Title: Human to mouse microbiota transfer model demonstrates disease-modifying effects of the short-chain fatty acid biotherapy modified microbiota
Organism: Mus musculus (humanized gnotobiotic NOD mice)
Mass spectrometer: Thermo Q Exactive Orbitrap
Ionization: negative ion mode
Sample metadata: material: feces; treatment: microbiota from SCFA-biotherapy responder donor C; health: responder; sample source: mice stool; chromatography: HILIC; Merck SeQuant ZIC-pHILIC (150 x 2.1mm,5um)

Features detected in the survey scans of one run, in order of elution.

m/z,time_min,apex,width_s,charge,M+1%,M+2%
491.262,5.38,3.3e5,5,-,-,-
354.174,5.38,3.3e5,11,-,-,-
304.118,5.38,3.2e5,5,-,-,-
263.140,5.39,5.0e5,15,-,-,-
465.323,5.39,5.0e5,10,-,-,-
425.291,5.39,4.6e5,19,-,-,-
326.172,5.39,4.3e5,15,-,-,-
407.309,5.39,3.5e5,7,-,-,-
271.131,5.39,3.2e5,7,-,-,-
284.126,5.41,1.8e6,94,-,-,-
273.134,5.41,6.6e5,13,-,-,-
446.156,5.41,4.9e5,7,-,-,-
304.083,5.41,4.6e5,25,-,-,-
358.141,5.41,4.4e5,7,-,-,-
201.077,5.41,4.0e5,36,-,-,-
345.134,5.41,3.8e5,22,-,-,-
226.108,5.41,3.7e5,29,-,-,-
244.118,5.41,3.1e5,7,-,-,-
228.132,5.42,1.2e6,52,-,-,-
344.216,5.42,8.3e5,15,-,-,-
196.094,5.42,6.1e5,10,-,-,-
331.192,5.42,4.5e5,32,-,-,-
387.155,5.42,4.1e5,15,-,-,-
247.155,5.42,3.5e5,10,-,-,-
165.092,5.42,3.4e5,20,-,-,-
187.098,5.42,3.0e5,27,-,-,-
288.055,5.42,3.0e5,14,-,-,-
361.141,5.42,3.0e5,5,-,-,-
349.140,5.44,1.5e6,9,-,-,-
637.309,5.44,1.1e6,13,1,40,-
115.076,5.44,9.0e5,9,-,-,-
324.108,5.44,5.3e5,37,-,-,-
320.113,5.44,5.0e5,8,-,-,-
212.093,5.44,4.6e5,28,-,-,-
365.196,5.44,4.4e5,21,-,-,-
211.098,5.44,4.4e5,22,-,-,-
477.198,5.44,4.0e5,16,-,-,-
258.155,5.44,3.6e5,4,-,-,-
230.159,5.44,3.5e5,6,-,-,-
315.182,5.44,3.4e5,11,-,-,-
229.108,5.44,2.9e5,12,-,-,-
182.038,5.44,2.6e5,18,-,-,-
379.150,5.44,2.5e5,5,-,-,-
345.228,5.45,1.6e6,9,1,17,-
198.077,5.45,1.1e6,61,-,-,-
390.167,5.45,5.4e5,11,-,-,-
172.111,5.45,5.1e5,8,-,-,-
291.109,5.45,4.8e5,8,-,-,-
554.283,5.45,4.0e5,13,-,-,-
241.144,5.45,3.0e5,21,-,-,-
288.088,5.45,2.8e5,8,-,-,-
193.051,5.47,4.9e5,45,-,-,-
212.056,5.47,4.9e5,12,-,-,-
250.108,5.47,4.3e5,11,-,-,-
381.192,5.47,4.2e5,6,-,-,-
540.256,5.47,3.7e5,10,-,-,-
337.140,5.47,3.3e5,10,-,-,-
334.177,5.47,3.0e5,10,-,-,-
279.217,5.47,2.6e5,7,-,-,-
215.129,5.48,7.2e5,30,-,-,-
297.061,5.48,4.4e5,25,-,-,-
206.082,5.48,4.3e5,13,-,-,-
310.142,5.48,4.0e5,7,-,-,-
269.077,5.48,3.6e5,7,-,-,-
199.108,5.48,2.9e5,6,-,-,-
291.087,5.48,2.8e5,8,-,-,-
350.172,5.50,3.7e5,9,-,-,-
356.183,5.50,3.6e5,8,-,-,-
263.128,5.50,3.5e5,30,-,-,-
304.615,5.50,3.3e5,7,-,-,-
183.066,5.50,3.3e5,42,-,-,-
364.103,5.50,3.1e5,11,-,-,-
281.114,5.50,2.9e5,45,-,-,-
239.092,5.50,2.7e5,14,-,-,-
298.070,5.51,5.1e5,51,-,-,-
243.051,5.51,4.6e5,33,-,-,-
261.135,5.51,4.3e5,6,-,-,-
334.093,5.51,3.2e5,31,-,-,-
287.093,5.51,2.9e5,6,-,-,-
258.080,5.51,2.9e5,5,-,-,-
237.060,5.51,2.7e5,8,-,-,-
182.028,5.51,2.7e5,45,-,-,-
189.077,5.53,5.9e5,72,-,-,-
267.123,5.53,3.5e5,27,-,-,-
216.087,5.53,3.3e5,15,-,-,-
305.106,5.53,3.0e5,15,-,-,-
225.161,5.53,2.6e5,17,-,-,-
218.046,5.54,3.5e5,41,-,-,-
363.179,5.54,3.5e5,9,-,-,-
388.173,5.54,3.4e5,22,-,-,-
90.971,5.56,4.6e5,15,-,-,-
329.136,5.56,4.2e5,28,-,-,-
193.017,5.56,2.9e5,11,-,-,-
197.082,5.56,2.6e5,12,-,-,-
305.067,5.57,2.5e5,6,-,-,-
211.081,5.57,2.5e5,5,-,-,-
264.088,5.59,1.7e6,63,-,-,-
166.054,5.59,1.2e6,95,-,-,-
241.108,5.59,3.6e5,26,-,-,-
311.125,5.61,2.9e5,7,-,-,-
263.070,5.61,2.6e5,11,-,-,-
194.047,5.62,6.1e5,60,-,-,-
285.062,5.62,4.2e5,7,-,-,-
269.102,5.64,7.4e5,7,-,-,-
257.114,5.64,3.2e5,10,-,-,-
324.080,5.64,3.1e5,40,-,-,-
121.058,5.64,3.1e5,45,-,-,-
243.125,5.65,1.1e6,54,-,-,-
597.145,5.65,5.3e5,57,-,-,-
385.092,5.65,3.2e5,20,-,-,-
197.093,5.65,2.6e5,12,-,-,-
269.022,5.67,7.4e5,74,-,-,-
279.217,5.67,2.6e5,28,-,-,-
143.071,5.67,2.4e5,21,-,-,-
269.006,5.68,5.1e5,11,-,-,-
285.057,5.68,4.4e5,13,-,-,-
247.082,5.68,3.4e5,34,-,-,-
327.120,5.68,2.5e5,5,-,-,-
215.048,5.70,1.4e6,55,-,-,-
263.140,5.70,3.0e5,19,-,-,-
130.087,5.71,3.2e5,51,-,-,-
285.134,5.71,2.8e5,15,-,-,-
365.233,5.71,2.5e5,15,-,-,-
213.088,5.73,2.8e5,25,-,-,-
305.125,5.74,6.6e5,15,-,-,-
298.093,5.74,3.1e5,16,-,-,-
273.098,5.74,2.8e5,21,-,-,-
113.061,5.74,2.5e5,8,-,-,-
232.028,5.76,3.1e5,21,-,-,-
221.028,5.76,2.8e5,24,-,-,-
206.046,5.77,2.6e5,27,-,-,-
153.019,5.79,3.4e5,44,-,-,-
272.054,5.79,3.4e5,61,-,-,-
265.091,5.79,3.0e5,7,-,-,-
311.105,5.79,2.8e5,14,-,-,-
261.077,5.79,2.5e5,9,-,-,-
502.326,5.79,2.4e5,11,-,-,-
319.075,5.80,3.6e5,15,-,-,-
261.126,5.80,3.0e5,12,-,-,-
285.131,5.80,2.8e5,17,-,-,-
364.186,5.80,2.8e5,20,-,-,-
258.098,5.80,2.6e5,11,-,-,-
318.167,5.80,2.6e5,56,-,-,-
237.113,5.80,2.5e5,12,-,-,-
240.060,5.82,3.9e5,47,-,-,-
170.082,5.82,2.7e5,35,-,-,-
606.409,5.82,2.7e5,15,-,-,-
358.141,5.82,2.4e5,6,-,-,-
169.051,5.83,5.4e5,89,-,-,-
269.085,5.83,5.4e5,14,-,-,-
287.092,5.83,3.0e5,16,-,-,-
305.067,5.83,3.0e5,27,-,-,-
310.142,5.85,3.4e5,16,-,-,-
540.255,5.85,3.1e5,10,-,-,-
167.020,5.85,2.8e5,15,-,-,-
182.038,5.85,2.4e5,19,-,-,-
248.057,5.85,2.4e5,14,-,-,-
295.609,5.86,2.0e6,7,2,40,-
349.139,5.86,8.7e5,12,-,-,-
637.308,5.86,6.7e5,8,-,-,-
592.224,5.86,5.2e5,7,-,-,-
531.283,5.86,4.3e5,12,-,-,-
390.167,5.86,3.5e5,11,-,-,-
268.034,5.86,3.1e5,58,-,-,-
423.176,5.86,3.1e5,17,-,-,-
273.134,5.86,2.9e5,16,-,-,-
295.129,5.88,1.5e6,7,-,-,-
345.229,5.88,8.7e5,6,-,-,-
248.093,5.88,6.2e5,8,-,-,-
172.111,5.88,5.2e5,5,-,-,-
357.214,5.88,4.8e5,7,-,-,-
243.616,5.88,3.3e5,5,-,-,-
366.118,5.88,3.2e5,24,-,-,-
206.082,5.88,3.0e5,16,-,-,-
370.095,5.88,2.7e5,11,-,-,-
230.159,5.88,2.6e5,6,-,-,-
267.123,5.88,2.5e5,19,-,-,-
271.050,5.89,2.4e6,105,-,-,-
353.171,5.89,9.0e5,8,-,-,-
268.997,5.89,7.4e5,15,-,-,-
381.192,5.89,5.7e5,11,-,-,-
367.150,5.89,5.1e5,7,-,-,-
243.114,5.89,4.9e5,9,-,-,-
387.155,5.89,4.0e5,5,-,-,-
327.135,5.89,3.4e5,7,-,-,-
291.109,5.89,3.3e5,6,-,-,-
253.007,5.89,3.2e5,14,-,-,-
153.056,5.89,3.1e5,40,-,-,-
261.135,5.89,2.9e5,5,-,-,-
283.095,5.89,2.9e5,25,-,-,-
253.086,5.89,2.7e5,6,-,-,-
424.277,5.89,2.6e5,5,-,-,-
241.119,5.89,2.6e5,23,-,-,-
554.283,5.89,2.6e5,13,-,-,-
201.124,5.91,2.1e6,122,1,16,-
257.139,5.91,1.7e6,9,-,-,-
256.065,5.91,1.5e6,8,-,-,-
151.040,5.91,6.6e5,69,-,-,-
316.188,5.91,5.3e5,12,-,-,-
282.098,5.91,4.4e5,35,-,-,-
288.156,5.91,4.4e5,68,-,-,-
242.049,5.91,2.8e5,5,-,-,-
188.093,5.91,2.7e5,101,-,-,-
269.138,5.91,2.6e5,15,-,-,-
283.118,5.91,2.5e5,6,-,-,-
237.060,5.91,2.5e5,8,-,-,-
285.061,5.92,4.9e5,13,-,-,-
335.125,5.92,3.4e5,24,-,-,-
311.104,5.92,3.0e5,20,-,-,-
284.078,5.92,2.8e5,34,-,-,-
279.099,5.92,2.7e5,16,-,-,-
315.143,5.92,2.6e5,17,-,-,-
351.217,5.92,2.5e5,32,-,-,-
144.045,5.94,5.7e5,75,-,-,-
361.223,5.94,5.5e5,18,-,-,-
285.110,5.94,4.4e5,9,-,-,-
331.151,5.94,3.9e5,28,-,-,-
393.166,5.94,3.5e5,18,-,-,-
355.102,5.94,2.7e5,22,-,-,-
225.040,5.95,5.0e5,23,-,-,-
341.146,5.95,4.9e5,47,-,-,-
123.045,5.95,4.1e5,48,-,-,-
322.141,5.95,3.2e5,26,-,-,-
284.268,5.95,2.7e5,13,-,-,-
152.035,5.95,2.7e5,26,-,-,-
321.097,5.95,2.7e5,9,-,-,-
595.243,5.95,2.6e5,16,-,-,-
379.103,5.95,2.5e5,11,-,-,-
263.070,5.95,2.4e5,12,-,-,-
313.092,5.97,3.5e5,64,-,-,-
215.093,5.97,3.0e5,29,-,-,-
298.093,5.97,2.9e5,25,-,-,-
278.067,5.97,2.6e5,7,-,-,-
221.046,5.98,6.9e5,48,-,-,-
287.077,5.98,6.8e5,128,-,-,-
343.102,5.98,3.9e5,45,-,-,-
312.108,5.98,3.7e5,36,-,-,-
231.135,6.00,1.3e6,65,-,-,-
223.108,6.00,3.3e5,42,-,-,-
285.097,6.00,3.1e5,19,-,-,-
233.093,6.00,2.6e5,46,-,-,-
137.061,6.00,2.6e5,47,-,-,-
232.119,6.01,3.1e5,21,-,-,-
364.103,6.01,2.8e5,21,-,-,-
393.082,6.01,2.6e5,45,-,-,-
149.028,6.03,1.8e6,70,-,-,-
316.127,6.03,4.4e5,35,-,-,-
212.056,6.03,3.5e5,41,-,-,-
253.094,6.03,2.9e5,13,-,-,-
213.087,6.03,2.5e5,37,-,-,-
184.061,6.04,1.9e6,103,1,11,-
245.067,6.04,5.5e5,52,-,-,-
389.124,6.04,3.4e5,60,-,-,-
308.077,6.04,2.6e5,10,-,-,-
188.035,6.06,3.6e5,38,-,-,-
258.098,6.06,3.3e5,14,-,-,-
141.056,6.06,2.6e5,20,-,-,-
269.006,6.07,4.5e5,16,-,-,-
222.088,6.07,3.8e5,59,-,-,-
258.145,6.09,4.7e5,39,-,-,-
272.077,6.09,2.5e5,24,-,-,-
159.030,6.11,2.5e5,52,-,-,-
279.136,6.12,2.7e5,26,-,-,-
315.124,6.14,2.1e6,67,-,-,-
267.030,6.14,1.4e6,89,-,-,-
176.038,6.14,3.5e5,21,-,-,-
144.975,6.17,1.2e6,123,-,-,-
269.015,6.17,1.0e6,68,-,-,-
282.062,6.17,9.1e5,59,-,-,-
295.609,6.18,1.2e6,13,-,-,-
217.072,6.18,6.0e5,63,-,-,-
166.957,6.18,3.6e5,87,-,-,-
281.126,6.18,2.7e5,52,-,-,-
592.225,6.18,2.5e5,20,-,-,-
121.029,6.20,1.7e6,72,-,-,-
226.092,6.20,2.9e5,17,-,-,-
87.045,6.21,1.4e6,15,-,-,-
539.098,6.24,4.6e5,24,-,-,-
315.167,6.24,2.9e5,26,-,-,-
268.997,6.26,6.8e5,7,-,-,-
269.085,6.26,6.2e5,5,-,-,-
332.041,6.27,4.2e5,35,-,-,-
269.103,6.27,4.2e5,15,-,-,-
304.081,6.27,3.3e5,31,-,-,-
287.023,6.27,3.3e5,26,-,-,-
345.228,6.32,5.7e5,7,-,-,-
172.111,6.32,3.9e5,7,-,-,-
367.151,6.33,3.4e5,12,-,-,-
87.045,6.38,1.8e6,10,-,-,-
523.102,6.44,4.0e5,51,-,-,-
87.045,6.47,2.1e6,5,-,-,-
387.108,6.50,4.2e5,51,-,-,-
253.023,6.55,5.0e5,19,-,-,-
253.008,6.55,3.9e5,11,-,-,-
253.085,6.55,2.5e5,11,-,-,-
237.040,6.56,2.0e6,12,1,14,-
256.065,6.56,1.1e6,6,-,-,-
295.609,6.56,9.3e5,5,-,-,-
381.227,6.56,6.7e5,6,-,-,-
208.061,6.56,6.2e5,6,-,-,-
353.171,6.56,5.9e5,6,-,-,-
164.035,6.56,4.5e5,11,-,-,-
316.188,6.56,3.7e5,7,-,-,-
150.020,6.56,2.9e5,14,-,-,-
357.214,6.56,2.7e5,5,-,-,-
241.119,6.56,2.6e5,7,-,-,-
327.135,6.56,2.6e5,6,-,-,-
165.056,6.58,2.3e6,15,-,-,-
236.056,6.58,1.6e6,9,1,12,-
293.151,6.58,1.2e6,7,-,-,-
295.129,6.58,8.5e5,5,-,-,-
361.223,6.58,7.4e5,9,-,-,-
174.023,6.58,7.2e5,6,-,-,-
202.018,6.58,7.0e5,11,-,-,-
215.140,6.58,6.1e5,6,-,-,-
307.083,6.58,5.1e5,5,-,-,-
285.062,6.58,5.0e5,15,-,-,-
137.024,6.58,4.6e5,9,-,-,-
423.275,6.58,4.4e5,6,-,-,-
299.150,6.58,4.2e5,9,-,-,-
263.070,6.58,3.9e5,5,-,-,-
335.125,6.58,3.6e5,6,-,-,-
243.051,6.58,3.0e5,11,-,-,-
313.092,6.58,2.9e5,5,-,-,-
248.057,6.58,2.8e5,34,-,-,-
321.146,6.58,2.8e5,13,-,-,-
316.047,6.58,2.8e5,52,-,-,-
193.017,6.58,2.6e5,7,-,-,-
367.150,6.58,2.5e5,5,-,-,-
283.062,6.59,7.8e5,89,-,-,-
594.241,6.59,6.7e5,9,1,23,-
203.056,6.59,6.1e5,15,-,-,-
242.067,6.59,5.4e5,73,-,-,-
365.135,6.59,5.4e5,8,-,-,-
325.093,6.59,4.3e5,13,-,-,-
345.228,6.59,4.0e5,6,-,-,-
359.207,6.59,3.0e5,5,-,-,-
285.097,6.59,3.0e5,13,-,-,-
324.156,6.59,2.5e5,13,-,-,-
304.068,6.59,2.5e5,4,-,-,-
142.051,6.59,2.4e5,19,-,-,-
348.108,6.59,2.4e5,8,-,-,-
297.616,6.61,3.8e5,11,-,-,-
182.028,6.61,2.7e5,7,-,-,-
342.114,6.61,2.7e5,12,-,-,-
380.134,6.61,2.5e5,8,-,-,-
192.067,6.62,3.9e5,13,-,-,-
314.137,6.62,2.6e5,14,-,-,-
353.049,6.65,4.1e5,33,-,-,-
269.102,6.65,2.8e5,6,-,-,-
101.024,6.65,2.6e5,81,-,-,-
228.051,6.67,3.1e5,27,-,-,-
347.136,6.68,6.4e5,14,-,-,-
100.985,6.70,2.2e6,144,-,-,-
108.996,6.74,4.4e5,74,-,-,-
288.088,6.77,2.6e5,59,-,-,-
253.023,6.81,2.6e5,18,-,-,-
184.968,6.82,3.9e5,77,-,-,-
106.041,6.88,9.9e5,4,-,-,-
172.061,6.90,6.8e5,60,-,-,-
122.967,6.90,4.4e5,88,-,-,-
217.119,6.90,4.1e5,92,-,-,-
188.939,6.93,4.2e5,46,-,-,-
94.980,6.99,1.4e6,8,-,-,-
109.041,7.26,1.8e6,4,-,-,-
145.051,7.26,1.4e6,5,-,-,-
150.067,7.26,7.1e5,4,-,-,-
171.067,7.26,6.5e5,5,-,-,-
159.067,7.26,6.4e5,6,-,-,-
118.041,7.26,6.3e5,7,-,-,-
147.067,7.26,6.3e5,5,-,-,-
123.056,7.26,5.9e5,5,-,-,-
131.036,7.26,5.5e5,5,-,-,-
157.051,7.26,5.3e5,6,-,-,-
161.082,7.26,3.7e5,11,-,-,-
173.083,7.26,3.4e5,6,-,-,-
150.989,7.26,2.7e5,67,-,-,-
94.981,7.29,1.6e6,15,-,-,-
175.062,7.29,3.3e5,8,-,-,-
268.997,7.29,2.9e5,8,-,-,-
216.088,7.29,2.9e5,63,-,-,-
135.971,7.32,2.2e6,20,-,-,-
291.137,7.36,4.0e5,17,-,-,-
284.268,7.36,2.9e5,64,-,-,-
199.170,7.39,4.4e5,26,-,-,-
460.244,7.39,2.9e5,9,-,-,-
94.981,7.43,1.5e6,18,-,-,-
88.048,7.43,3.9e5,34,-,-,-
324.127,7.43,3.5e5,9,-,-,-
221.155,7.43,3.4e5,39,-,-,-
466.294,7.43,2.7e5,14,-,-,-
177.092,7.43,2.5e5,82,-,-,-
143.108,7.45,7.7e5,37,-,-,-
281.130,7.45,3.5e5,15,-,-,-
155.108,7.46,3.7e5,13,-,-,-
515.122,7.48,3.4e5,11,-,-,-
605.405,7.49,6.7e5,19,-,-,-
157.123,7.49,4.2e5,49,-,-,-
228.205,7.49,3.7e5,22,-,-,-
403.270,7.49,3.7e5,14,-,-,-
